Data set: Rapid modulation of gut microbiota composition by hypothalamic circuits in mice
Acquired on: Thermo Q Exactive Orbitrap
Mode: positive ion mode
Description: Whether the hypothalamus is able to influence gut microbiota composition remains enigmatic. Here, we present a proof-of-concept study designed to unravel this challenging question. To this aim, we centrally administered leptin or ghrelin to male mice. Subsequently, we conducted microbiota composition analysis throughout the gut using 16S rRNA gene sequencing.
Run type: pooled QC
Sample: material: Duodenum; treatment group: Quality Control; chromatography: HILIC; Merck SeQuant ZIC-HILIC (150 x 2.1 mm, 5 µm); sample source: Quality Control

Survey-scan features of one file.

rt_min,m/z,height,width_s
9.48,117.074,5.2e4,42
9.48,141.958,4.7e4,16
9.54,74.060,9.8e5,16
9.54,456.281,7.2e5,19
9.54,79.029,6.7e5,196
9.54,295.128,6.0e5,16
9.54,215.139,5.9e5,35
9.54,67.042,5.5e5,42
9.54,423.260,3.7e5,29
9.54,373.244,3.7e5,13
9.54,129.102,3.4e5,19
9.54,136.097,3.1e5,13
9.54,397.244,2.7e5,19
9.54,330.202,2.6e5,32
9.54,111.055,2.0e5,42
9.54,599.388,2.0e5,16
9.54,190.107,1.7e5,23
9.54,333.195,1.4e5,13
9.54,346.197,1.4e5,22
9.54,212.074,1.0e5,22
9.54,129.066,1.0e5,61
9.54,391.199,8.9e4,22
9.54,174.112,8.7e4,42
9.54,256.175,7.2e4,26
9.54,100.039,5.3e4,55
9.59,73.084,1.0e6,13
9.59,118.093,6.0e5,10
9.59,176.164,5.2e5,13
9.59,124.104,3.9e5,13
9.59,357.213,3.9e5,42
9.59,118.094,3.6e5,10
9.59,132.096,2.2e5,23
9.59,416.250,2.0e5,23
9.59,403.218,1.9e5,19
9.59,150.112,1.6e5,10
9.59,124.064,1.4e5,13
9.59,460.276,1.4e5,29
9.59,423.223,1.2e5,10
9.59,543.313,1.2e5,13
9.59,447.223,1.2e5,32
9.59,142.086,1.1e5,16
9.59,382.196,1.0e5,26
9.59,613.354,1.0e5,16
9.59,338.170,9.9e4,23
9.59,127.086,9.7e4,48
9.59,476.306,9.3e4,48
9.59,142.111,7.2e4,39
9.59,380.181,6.4e4,23
9.59,294.154,5.5e4,26
9.59,110.054,4.2e4,19
9.59,91.058,4.0e4,23
9.59,199.180,3.7e4,32
9.64,387.223,7.3e5,16
9.64,159.113,4.2e5,13
9.64,136.043,4.1e5,13
9.64,126.104,3.9e5,10
9.64,247.129,3.1e5,19
9.64,125.106,2.7e5,13
9.64,500.307,2.1e5,10
9.64,115.087,1.7e5,32
9.64,318.165,1.6e5,13
9.64,96.081,1.4e5,19
9.64,644.360,1.3e5,19
9.64,285.101,8.7e4,16
9.64,82.053,8.5e4,74
9.64,186.981,3.8e4,29
9.70,359.228,7.1e5,13
9.70,405.234,1.5e5,19
9.70,431.249,1.1e5,23
9.70,141.102,1.0e5,32
9.70,273.108,9.7e4,16
9.70,123.085,8.7e4,42
9.70,531.311,8.6e4,32
9.70,201.123,8.2e4,26
9.70,89.071,6.4e4,32
9.70,183.989,5.2e4,35
9.75,86.096,1.0e6,19
9.75,613.282,5.7e5,13
9.75,272.160,5.5e5,13
9.75,336.158,4.7e5,10
9.75,361.208,3.4e5,13
9.75,472.276,3.3e5,13
9.75,376.186,3.2e5,23
9.75,399.271,2.9e5,13
9.75,332.181,2.8e5,32
9.75,76.075,2.8e5,13
9.75,243.134,2.3e5,10
9.75,488.250,2.1e5,19
9.75,458.261,1.8e5,16
9.75,490.287,1.3e5,23
9.75,460.276,1.1e5,45
9.75,173.128,9.8e4,13
9.75,100.112,8.5e4,51
9.75,415.266,7.6e4,16
9.75,703.318,7.5e4,16
9.75,151.096,7.4e4,42
9.75,168.123,7.2e4,45
9.75,225.098,7.2e4,58
9.75,121.040,6.9e4,29
9.75,332.170,6.5e4,16
9.75,441.216,5.7e4,23
9.75,408.310,4.3e4,13
9.80,294.144,1.1e6,13
9.80,142.123,9.0e5,19
9.80,116.082,8.2e5,13
9.80,261.144,7.2e5,13
9.80,162.112,7.0e5,13
9.80,148.060,4.3e5,13
9.80,331.197,4.0e5,19
9.80,343.197,3.6e5,16
9.80,334.197,2.9e5,13
9.80,306.144,2.8e5,13
9.80,83.040,2.5e5,16
9.80,292.132,2.0e5,29
9.80,447.244,2.0e5,16
9.80,197.001,1.4e5,45
9.80,430.266,1.4e5,29
9.80,129.077,1.4e5,13
9.80,402.234,1.2e5,29
9.80,409.244,9.7e4,23
9.80,413.239,9.6e4,13
9.80,389.202,8.5e4,13
9.80,454.265,8.5e4,13
9.80,492.245,5.7e4,23
9.80,180.102,5.6e4,39
9.80,173.092,4.7e4,52
9.86,245.161,9.6e5,32
9.86,290.171,7.0e5,19
9.86,108.057,6.8e4,65
9.91,121.065,4.3e5,10
9.91,324.155,4.2e5,19
9.91,419.250,1.5e5,19
9.91,407.194,8.1e4,29
9.96,64.016,1.3e6,64
9.96,142.117,4.4e5,86
10.02,130.109,2.2e5,42
10.02,81.042,1.5e5,35
10.02,68.049,1.0e5,29
10.07,257.146,1.0e6,13
10.07,231.145,5.6e5,13
10.07,176.139,4.7e5,13
10.07,253.118,4.0e5,22
10.07,73.088,1.5e5,13
10.07,92.002,1.4e5,16
10.12,123.096,9.5e5,19
10.12,77.091,8.8e5,16
10.12,182.985,8.6e5,67
10.12,145.108,8.4e5,16
10.12,92.110,7.4e5,16
10.12,156.042,7.0e5,16
10.12,133.099,6.6e5,22
10.12,186.149,6.2e5,19
10.12,234.149,6.2e5,25
10.12,76.039,5.8e5,29
10.12,129.104,4.3e5,19
10.12,200.164,4.2e5,19
10.12,175.110,3.1e5,29
10.12,192.102,3.0e5,16
10.12,172.133,2.5e5,38
10.12,218.121,1.4e5,19
10.12,388.253,1.3e5,25
10.12,184.985,1.2e5,70
10.12,106.052,1.2e5,42
10.12,70.065,9.4e4,38
10.12,228.195,9.2e4,25
10.17,133.032,7.4e5,45
10.17,152.070,6.8e5,25
10.17,152.054,6.2e5,44
10.17,317.182,4.4e5,25
10.17,138.049,3.4e5,41
10.17,71.069,2.4e5,13
10.17,158.068,2.2e5,48
10.17,155.069,2.2e5,60
10.17,302.170,1.3e5,32
10.17,80.037,8.4e4,115
10.23,161.092,1.0e6,13
10.23,166.102,2.7e5,10
10.23,132.061,1.9e5,38
10.23,759.571,9.5e4,38
10.23,202.119,9.1e4,16
10.23,417.233,9.0e4,16
10.23,432.280,8.0e4,16
10.23,248.149,7.3e4,16
10.28,262.128,9.8e5,16
10.28,246.144,5.5e5,13
10.28,196.097,4.1e5,13
10.28,387.223,2.3e5,16
10.28,142.086,1.7e5,41
10.28,128.107,1.6e5,41
10.28,387.260,1.6e5,16
10.28,347.192,1.4e5,19
10.28,222.112,1.4e5,16
10.28,290.160,1.2e5,13
10.28,125.071,9.9e4,13
10.28,231.170,8.2e4,13
10.28,98.060,7.1e4,19
10.28,97.040,7.0e4,16
10.28,68.050,6.6e4,38
10.33,141.066,1.1e6,22
10.33,128.071,1.0e6,16
